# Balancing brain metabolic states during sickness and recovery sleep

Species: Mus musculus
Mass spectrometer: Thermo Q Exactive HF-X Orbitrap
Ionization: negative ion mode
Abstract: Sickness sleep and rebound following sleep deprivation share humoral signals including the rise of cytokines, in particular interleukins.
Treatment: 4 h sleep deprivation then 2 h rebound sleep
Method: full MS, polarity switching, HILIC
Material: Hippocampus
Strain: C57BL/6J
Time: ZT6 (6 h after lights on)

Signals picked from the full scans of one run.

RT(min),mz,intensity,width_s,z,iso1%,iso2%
10.79,726.7945,1.2e6,4,-,-,-
10.79,370.9784,3.7e5,4,-,-,-
10.81,135.9449,6.1e5,24,-,-,-
10.81,105.0192,4.1e5,7,-,-,-
10.81,103.9988,3.4e5,33,-,-,-
10.82,156.9416,2.8e6,4,-,-,-
10.82,174.9684,2.1e6,12,-,-,-
10.82,536.9135,1.6e6,4,-,-,-
10.82,156.9341,5.5e5,27,-,-,-
10.84,156.9305,3.8e6,12,-,-,-
10.84,156.9489,3.5e6,14,-,-,-
10.84,174.9461,2.9e6,8,-,-,-
10.84,174.9649,2.5e6,19,-,-,-
10.84,174.9977,2.3e6,6,-,-,-
10.84,174.9136,2.0e6,10,-,-,-
10.84,78.9600,8.1e5,4,-,-,-
10.84,248.8867,7.9e5,18,-,-,-
10.84,256.8712,6.2e5,6,-,-,-
10.86,173.9490,3.8e6,13,3,50,-
10.86,878.8137,3.7e6,37,-,-,-
10.86,87.4762,3.7e6,11,-,-,-
10.86,548.8541,3.4e6,11,-,-,-
10.86,106.9645,3.3e6,18,-,-,-
10.86,790.8317,2.9e6,13,-,-,-
10.86,185.9413,2.9e6,9,-,-,-
10.86,175.6324,2.1e6,7,-,-,-
10.86,205.9384,1.7e6,10,-,-,-
10.86,196.9148,1.1e6,12,-,-,-
10.86,131.7225,9.6e5,11,-,-,-
10.86,407.8382,7.9e5,10,-,-,-
10.86,76.9794,7.7e5,16,-,-,-
10.86,249.8847,7.5e5,20,-,-,-
10.86,107.9633,5.6e5,19,-,-,-
10.88,87.7311,4.8e6,14,-,-,-
10.88,87.7320,3.9e6,13,-,-,-
10.88,966.7959,1.9e6,29,-,-,-
10.88,724.8186,9.9e5,11,-,-,-
10.88,131.7239,7.1e5,14,-,-,-
10.88,403.8318,6.5e5,14,-,-,-
10.88,105.0555,6.0e5,117,-,-,-
10.88,332.9099,4.0e5,16,-,-,-
10.90,171.1390,1.8e6,305,-,-,-
10.90,406.8402,8.9e5,10,-,-,-
10.90,205.9132,5.5e5,11,-,-,-
10.90,550.8305,5.1e5,14,-,-,-
10.90,238.9667,4.7e5,11,-,-,-
10.92,138.9354,2.3e6,17,-,-,-
10.92,156.9562,7.4e5,14,-,-,-
10.94,174.9700,2.9e6,13,-,-,-
10.94,156.9509,1.7e6,11,-,-,-
10.94,156.9399,1.4e6,7,-,-,-
10.94,350.9019,1.1e6,11,-,-,-
10.94,174.2845,1.0e6,23,-,-,-
10.94,156.9575,8.0e5,17,-,-,-
10.94,80.9632,7.9e5,18,-,-,-
10.94,967.2972,5.3e5,11,-,-,-
10.95,91.0220,4.4e6,12,-,-,-
10.95,174.9438,4.2e6,6,-,-,-
10.95,550.8422,1.6e6,16,-,-,-
10.95,156.9349,1.2e6,11,-,-,-
10.95,350.9760,1.1e6,19,-,-,-
10.95,611.1446,9.8e5,7,-,-,-
10.95,286.8965,8.9e5,18,-,-,-
10.95,350.8830,7.0e5,10,-,-,-
10.99,156.9629,1.5e6,10,-,-,-
10.99,305.0685,1.3e6,8,-,-,-
10.99,174.9156,1.3e6,18,-,-,-
11.01,174.9389,4.3e6,20,-,-,-
11.01,132.0301,5.1e5,292,-,-,-
11.03,216.9251,5.9e5,112,-,-,-
11.03,237.1244,4.7e5,18,-,-,-
11.03,350.9415,4.2e5,8,-,-,-
11.05,879.3154,5.3e5,16,2,127,-
11.05,96.9773,4.2e5,13,-,-,-
11.07,350.9102,1.7e6,7,-,-,-
11.07,88.9879,1.6e6,10,-,-,-
11.07,234.9356,6.4e5,19,-,-,-
11.08,129.0192,1.1e6,13,-,-,-
11.08,261.0726,3.5e5,7,-,-,-
11.10,143.0712,3.5e5,73,-,-,-
11.12,173.0092,2.0e6,9,-,-,-
11.14,138.9705,3.9e6,9,-,-,-
11.14,156.9498,1.8e6,21,-,-,-
11.14,350.9335,1.2e6,20,-,-,-
11.16,342.9387,9.7e5,9,-,-,-
11.16,272.9330,5.0e5,14,-,-,-
11.16,526.8929,4.7e5,20,-,-,-
11.16,174.9290,4.5e5,9,-,-,-
11.16,174.9845,3.7e5,19,-,-,-
11.18,254.9133,3.5e5,13,-,-,-
11.20,101.0606,3.8e6,27,-,-,-
11.20,274.9197,2.1e6,10,-,-,-
11.20,98.9557,6.7e5,9,-,-,-
11.20,350.9368,4.4e5,15,-,-,-
11.20,68.2318,4.3e5,15,-,-,-
11.20,967.2973,3.5e5,21,-,-,-
11.21,448.8879,2.7e6,11,-,-,-
11.21,129.0555,4.6e5,48,-,-,-
11.21,273.9233,4.6e5,8,-,-,-
11.21,196.9231,4.4e5,6,-,-,-
11.21,103.9988,3.9e5,16,-,-,-
11.23,194.9272,4.7e6,9,-,-,-
11.23,96.9694,4.0e6,6,-,-,-
11.23,174.9761,3.9e6,11,-,-,-
11.23,274.9281,8.9e5,13,-,-,-
11.25,219.1752,3.2e6,76,-,-,-
11.25,275.0171,9.9e5,9,-,-,-
11.25,450.9810,6.1e5,8,-,-,-
11.25,273.9275,4.3e5,16,-,-,-
11.25,113.0243,3.6e5,74,-,-,-
11.27,101.0606,3.5e6,4,-,-,-
11.29,256.8712,4.5e5,23,-,-,-
11.31,234.9357,7.6e5,19,-,-,-
11.33,442.0167,2.3e6,8,1,11,-
11.33,528.8637,3.6e5,72,-,-,-
11.34,192.0229,2.2e6,3,-,-,-
11.38,147.0297,5.0e5,6,-,-,-
11.38,76.9700,3.8e5,46,-,-,-
11.42,121.0293,3.7e6,9,-,-,-
11.42,366.9833,1.8e6,11,1,14,-
11.42,87.0086,7.2e5,12,-,-,-
11.44,85.0294,6.6e5,22,-,-,-
11.46,147.0298,5.4e5,6,-,-,-
11.46,173.0090,5.0e5,9,-,-,-
11.47,168.9906,2.7e6,4,-,-,-
11.47,174.9648,6.2e5,10,-,-,-
11.49,174.9525,4.1e6,28,-,-,-
11.49,174.9635,1.1e6,17,-,-,-
11.49,156.9498,8.6e5,19,-,-,-
11.53,93.0344,3.6e6,8,-,-,-
11.53,612.7581,3.5e5,11,-,-,-
11.55,514.9525,4.5e6,9,1,7,-
11.55,115.0763,4.5e6,10,-,-,-
11.55,96.9695,4.4e6,13,-,-,-
11.55,143.1075,3.2e6,11,-,-,-
11.55,174.9752,2.8e6,13,-,-,-
11.55,205.0351,2.7e6,4,1,9,-
11.55,174.9388,1.9e6,8,-,-,-
11.55,690.9171,1.3e6,8,1,11,-
11.55,305.8752,7.7e5,8,2,27,-
11.55,217.8931,4.7e5,9,-,-,-
11.55,326.8450,3.5e5,13,-,-,-
11.57,121.0294,4.0e6,4,-,-,-
11.57,352.8996,7.3e5,75,-,-,-
11.57,259.0222,5.3e5,8,-,-,-
11.61,121.0293,3.9e6,10,-,-,-
11.61,314.8994,3.8e6,9,-,-,-
11.61,151.0399,7.3e5,517,-,-,-
11.62,174.9141,4.3e5,22,-,-,-
11.66,156.9296,6.9e5,8,-,-,-
11.66,254.9229,4.1e5,36,-,-,-
11.68,174.9522,3.3e6,28,-,-,-
11.68,440.9156,3.8e5,8,-,-,-
11.70,115.0762,4.4e6,4,-,-,-
11.70,101.0606,4.0e6,30,-,-,-
11.70,157.1232,3.9e6,13,-,-,-
11.70,121.0294,3.5e6,4,-,-,-
11.70,96.9695,3.2e6,38,-,-,-
11.70,129.0919,2.5e6,21,-,-,-
11.70,368.9990,9.1e5,9,-,-,-
11.70,264.9517,7.6e5,8,-,-,-
11.70,156.0302,3.7e5,28,-,-,-
11.72,84.0090,1.9e6,70,-,-,-
11.72,230.5295,1.2e6,8,-,-,-
11.72,462.0666,5.2e5,9,-,-,-
11.74,138.0195,3.7e6,12,-,-,-
11.74,143.1076,3.0e6,11,-,-,-
11.74,174.9754,2.4e6,8,-,-,-
11.75,115.0763,4.0e6,4,-,-,-
11.75,147.9374,3.7e5,15,-,-,-
11.77,174.9991,3.6e5,10,-,-,-
11.83,176.9356,2.2e6,41,-,-,-
11.83,432.8659,1.2e6,20,-,-,-
11.83,296.8820,6.0e5,21,-,-,-
11.85,256.9022,4.6e6,20,-,-,-
11.85,101.0607,4.1e6,18,-,-,-
11.85,174.9376,2.3e6,13,-,-,-
11.85,354.8791,5.0e5,73,-,-,-
11.85,174.9694,4.9e5,22,-,-,-
11.85,350.8671,3.8e5,22,-,-,-
11.85,890.7872,3.7e5,24,-,-,-
11.87,115.0763,4.4e6,6,-,-,-
11.87,112.0515,1.8e6,19,-,-,-
11.89,143.1076,3.4e6,11,-,-,-
11.89,73.0294,2.1e6,27,-,-,-
11.89,278.8715,3.8e5,20,-,-,-
11.90,157.1232,4.0e6,12,-,-,-
11.90,166.9935,1.3e6,70,-,-,-
11.92,115.0763,4.4e6,4,-,-,-
11.92,121.0294,4.0e6,11,-,-,-
11.92,93.0344,3.8e6,26,-,-,-
11.92,332.9099,1.4e6,80,-,-,-
11.92,350.9733,3.9e5,11,-,-,-
11.92,320.9778,3.5e5,9,-,-,-
11.94,156.9615,6.9e5,20,-,-,-
11.94,156.9506,5.0e5,9,-,-,-
11.98,579.0273,4.2e5,8,1,28,-
12.00,338.9885,3.7e6,8,1,6,-
12.00,168.9907,2.2e6,8,2,10,-
12.00,129.0192,1.1e6,9,-,-,-
